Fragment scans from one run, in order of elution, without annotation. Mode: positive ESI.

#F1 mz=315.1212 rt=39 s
#m/z	intensité
190.957	52
150.063	156
149.058	999
106.036	55
105.032	502

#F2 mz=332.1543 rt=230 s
#m/z	intensité
150.065	157
149.061	999
105.034	315

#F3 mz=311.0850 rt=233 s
#m/z	intensité
311.085	191
245.106	103
230.083	55
218.026	85
173.060	81
157.081	81
157.015	37
156.078	999
156.013	387
155.070	87
154.063	102
141.055	34
127.051	32
108.046	384
92.051	107

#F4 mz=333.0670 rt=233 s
#m/z	intensité
333.066	138
150.064	134
149.061	999
123.081	36
105.034	223

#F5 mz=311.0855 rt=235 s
#m/z	intensité
311.086	129
245.107	111
230.084	42
218.025	62
173.060	76
157.081	69
156.078	999
156.013	327
155.071	83
154.062	134
141.054	38
127.052	41
108.045	364
92.051	131

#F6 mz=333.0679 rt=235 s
#m/z	intensité
150.066	122
149.061	999
105.034	302

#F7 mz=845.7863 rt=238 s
#m/z	intensité
797.506	213
733.464	280
732.965	250
669.420	237
668.915	252
619.337	144
604.899	204
604.398	141
520.268	164
383.165	179
373.195	430
357.181	125
304.118	130
300.125	245
282.113	125
260.110	999
243.139	140
243.083	168
229.123	151
215.140	376
201.126	238
200.140	121
187.146	458
186.126	217
175.120	190
149.076	339
136.076	266
129.104	752
120.081	218
104.054	174
102.056	334
86.098	376
84.083	294
84.046	137
72.082	140
70.068	129

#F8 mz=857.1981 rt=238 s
#m/z	intensité
854.527	216
854.026	150
790.498	294
789.995	209
726.446	234
725.947	283
661.420	157
602.355	121
520.271	125
401.173	143
373.197	382
300.125	215
261.161	159
260.110	874
244.099	126
243.085	179
242.153	187
240.138	155
229.120	141
215.140	322
214.155	149
201.128	200
200.144	131
187.146	511
186.125	158
157.100	138
149.075	396
136.077	135
129.103	999
110.073	121
104.055	274
102.056	230
86.099	425
84.082	255
84.046	223
70.067	157

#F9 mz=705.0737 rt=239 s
#m/z	intensité
669.425	97
668.918	175
604.895	111
604.399	126
453.814	105
401.171	109
373.195	224
300.123	134
261.163	127
260.110	451
244.097	118
243.137	103
242.151	91
240.137	117
215.142	267
214.158	106
203.070	98
201.125	134
197.132	142
187.147	309
186.125	163
185.094	98
175.119	110
157.098	139
149.076	242
136.077	327
129.104	999
120.082	154
110.072	125
104.054	191
102.056	229
86.098	428
84.083	394
84.046	155
72.082	133
70.068	161

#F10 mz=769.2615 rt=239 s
#m/z	intensité
733.473	153
732.970	164
669.420	132
668.919	164
604.897	81
453.811	84
401.174	93
373.197	190
344.185	82
304.118	110
261.161	97
260.110	662
244.094	81
243.140	122
243.083	111
240.137	118
233.167	197
229.121	85
215.142	227
214.156	82
203.070	110
201.125	178
187.148	204
186.126	124
149.076	269
136.077	384
129.104	999
120.081	266
110.073	149
104.054	258
102.056	164
101.072	127
86.098	348
84.082	402
84.047	146
70.067	150

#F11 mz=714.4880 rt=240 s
#m/z	intensité
661.913	101
510.832	70
401.172	69
373.191	113
304.117	63
300.119	86
261.159	101
260.107	330
244.130	58
242.188	63
240.134	105
233.167	109
223.156	62
215.139	92
214.159	65
209.091	74
203.066	75
201.125	92
187.143	127
186.123	112
183.113	57
157.099	74
149.073	116
136.076	294
130.104	75
129.102	999
129.066	60
120.081	392
110.072	201
104.053	193
102.055	195
101.071	122
86.097	324
84.081	245
84.046	79
72.083	65

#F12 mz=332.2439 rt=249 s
#m/z	intensité
332.246	298
150.062	93
149.059	999
145.049	93
144.101	105
135.116	39
105.033	277
103.038	42
85.029	515

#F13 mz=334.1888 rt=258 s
#m/z	intensité
150.064	129
149.060	999
131.072	32
109.065	37
106.038	44
105.034	398

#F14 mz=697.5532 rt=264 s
#m/z	intensité
403.154	91
348.128	99
330.116	70
288.123	72
259.097	72
258.147	85
257.201	125
245.080	112
244.132	77
243.083	97
240.138	88
229.122	75
217.084	367
215.142	71
205.101	75
201.125	227
201.089	143
199.074	79
189.089	72
173.094	183
171.079	71
160.081	85
159.079	117
145.098	92
131.083	125
130.052	79
129.103	999
121.085	77
120.082	848
110.072	145
106.051	108
104.054	199
102.056	310
86.098	510
84.082	324
84.046	174

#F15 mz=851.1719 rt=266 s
#m/z	intensité
403.149	107
348.127	129
330.169	197
316.117	98
306.135	100
288.124	113
257.202	104
245.082	121
243.083	217
242.191	99
235.097	108
231.109	92
229.122	147
218.087	89
217.084	692
215.139	105
215.087	97
205.103	110
201.125	316
201.089	232
199.184	99
189.088	114
173.094	170
171.077	105
160.082	87
159.079	87
131.083	110
129.104	999
120.082	885
110.072	87
106.051	121
104.054	413
102.056	302
86.098	719
84.083	240
84.046	86

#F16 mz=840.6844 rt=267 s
#m/z	intensité
459.163	115
403.153	154
348.128	95
330.172	173
288.126	132
261.093	97
257.200	122
245.080	121
243.083	184
235.097	107
229.122	179
217.084	638
215.089	92
205.103	87
201.126	356
201.089	259
199.182	94
189.089	86
173.094	222
171.114	85
171.079	93
160.081	93
159.078	86
145.098	96
131.082	85
130.052	97
129.103	999
120.082	808
110.073	100
106.051	118
104.054	427
102.056	247
86.098	655
84.082	265
84.046	106
72.082	116

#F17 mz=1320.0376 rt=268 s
#m/z	intensité
1316.486	118
1316.385	172
1316.154	114
704.347	116
703.349	222
591.265	235
590.260	662
562.265	101
516.237	134
479.170	131
478.176	240
477.174	999
460.167	147
459.163	542
403.152	185
362.144	343
348.127	233
344.134	319
330.173	150
330.117	147
306.135	253
288.123	146
261.094	489
257.200	112
245.081	103
243.083	651
235.096	282
233.099	112
217.085	680
201.089	419
173.095	161
129.103	378
120.082	137
106.050	108
104.054	541
86.098	156

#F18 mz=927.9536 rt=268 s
#m/z	intensité
590.266	196
477.174	305
459.161	231
403.157	187
362.142	162
348.124	202
344.132	196
330.172	284
330.118	145
306.135	190
288.124	246
261.095	332
249.127	135
245.084	162
243.083	501
242.153	139
235.097	274
233.102	153
229.122	314
218.089	229
217.085	999
205.100	218
201.127	422
201.090	503
173.095	376
171.077	187
131.084	174
130.050	198
129.104	940
120.082	890
106.051	272
104.054	742
102.057	389
86.098	953
84.082	330
72.083	231

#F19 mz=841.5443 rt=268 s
#m/z	intensité
459.165	112
403.151	127
348.127	133
330.171	193
288.124	181
261.094	135
257.202	135
245.081	126
243.083	215
242.190	103
235.096	125
233.098	102
231.107	89
229.121	165
217.085	731
215.089	91
205.103	118
201.126	412
201.089	302
189.089	117
173.094	280
171.115	111
171.078	99
160.081	122
159.078	99
131.083	100
129.104	999
120.082	820
110.073	123
106.051	151
104.054	527
102.056	365
86.098	710
84.083	310
84.046	134
72.083	129

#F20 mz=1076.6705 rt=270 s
#m/z	intensité
703.344	127
591.261	115
590.260	417
478.176	117
477.175	600
459.161	413
403.154	140
362.144	319
348.129	276
344.134	282
330.171	217
330.117	147
306.135	356
288.124	240
261.094	382
259.097	146
257.202	168
243.083	550
235.097	454
229.123	181
218.087	115
217.085	999
201.127	220
201.090	705
199.074	119
173.094	427
171.114	116
129.104	525
120.082	341
106.051	212
104.054	577
102.056	271
86.098	612
84.083	227
84.046	120
72.083	178

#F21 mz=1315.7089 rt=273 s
#m/z	intensité
830.456	126
773.919	110
704.350	118
703.351	322
592.266	110
591.269	367
590.264	661
562.266	137
516.242	130
478.178	242
477.175	999
460.166	160
459.164	637
405.206	140
403.156	133
362.145	382
348.128	298
344.137	335
334.153	108
330.171	212
330.117	193
306.136	319
288.125	126
261.094	450
257.200	135
243.084	779
235.097	361
217.087	572
205.104	131
201.090	482
173.094	159
129.104	313
120.082	133
106.052	166
104.054	774
86.099	175

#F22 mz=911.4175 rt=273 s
#m/z	intensité
590.267	191
477.177	232
459.163	221
403.155	155
348.129	141
344.135	145
330.172	242
330.119	117
306.136	144
288.125	181
261.095	240
257.203	148
245.081	115
243.084	464
235.096	229
229.122	227
217.086	999
201.127	385
201.090	565
199.183	131
189.091	122
173.094	324
171.115	117
171.078	147
159.080	128
131.083	140
129.104	992
120.083	779
110.073	184
106.051	162
104.055	700
102.057	264
86.099	759
84.082	239
84.046	115
72.083	198

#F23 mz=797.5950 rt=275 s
#m/z	intensité
768.468	72
767.459	248
655.374	101
654.370	288
553.321	130
338.188	73
244.134	81
242.118	80
226.122	236
225.104	102
213.164	188
209.102	93
201.127	124
187.146	154
187.111	132
186.128	73
185.167	353
185.130	81
173.130	110
171.114	85
171.079	71
159.115	101
159.079	198
155.084	222
136.078	147
131.083	153
130.107	80
129.104	837
127.088	75
121.086	84
120.083	690
110.073	999
86.098	745
84.082	287
72.083	164
70.067	144

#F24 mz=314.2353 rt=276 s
#m/z	intensité
314.231	47
255.114	46
247.091	41
153.130	44
150.064	64
149.060	999
135.115	65
129.079	39
123.082	94
109.067	44
107.086	49
105.033	445
97.064	42
95.089	37
85.030	352

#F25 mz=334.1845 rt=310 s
#m/z	intensité
150.061	101
149.059	999
123.076	41
115.075	40
105.033	243

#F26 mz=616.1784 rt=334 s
#m/z	intensité
616.178	999
614.183	59
559.167	25
558.169	122
557.164	290
555.172	12
540.003	9
498.152	11
311.142	10
209.076	9
195.087	22
123.079	9
123.042	12

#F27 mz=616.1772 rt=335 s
#m/z	intensité
616.178	999
614.183	61
559.170	29
558.168	130
557.165	379
555.172	22
498.150	13

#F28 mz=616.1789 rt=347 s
#m/z	intensité
616.178	999
614.160	258
586.166	43
574.148	49
573.154	216
572.151	385
558.165	90
557.164	233
555.153	39
554.137	58
540.007	40
529.162	26
528.156	64
527.149	33
498.162	28
393.971	37
313.164	34
311.145	26
281.135	25
279.122	43
269.133	30
265.105	29
223.088	32
209.080	42
197.079	52
196.093	32
195.087	88
193.121	26
193.082	29
181.082	46
177.088	37
165.051	29
137.057	50
123.040	97
99.045	27
97.063	28

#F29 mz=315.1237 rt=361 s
#m/z	intensité
150.062	136
149.059	999
137.093	65
123.079	90
113.060	118
111.043	62
109.102	72
109.062	51
105.033	283
95.053	85
83.085	84

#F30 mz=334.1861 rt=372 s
#m/z	intensité
227.121	31
225.051	53
169.085	41
150.064	110
149.058	999
139.073	35
137.094	37
137.058	56
131.070	40
123.078	101
109.062	43
105.033	250
101.062	61
97.064	91

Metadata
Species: Rattus sp.
Mass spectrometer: maXis
Preparation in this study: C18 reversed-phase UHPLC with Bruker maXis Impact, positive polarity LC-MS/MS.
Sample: material: pelvic floor muscle; extract: dilution 1X
Title: Rat Pelvic Floor Muscles Test Dataset Upload 2
Tags: rat, pelvic floor muscles, pregnancy
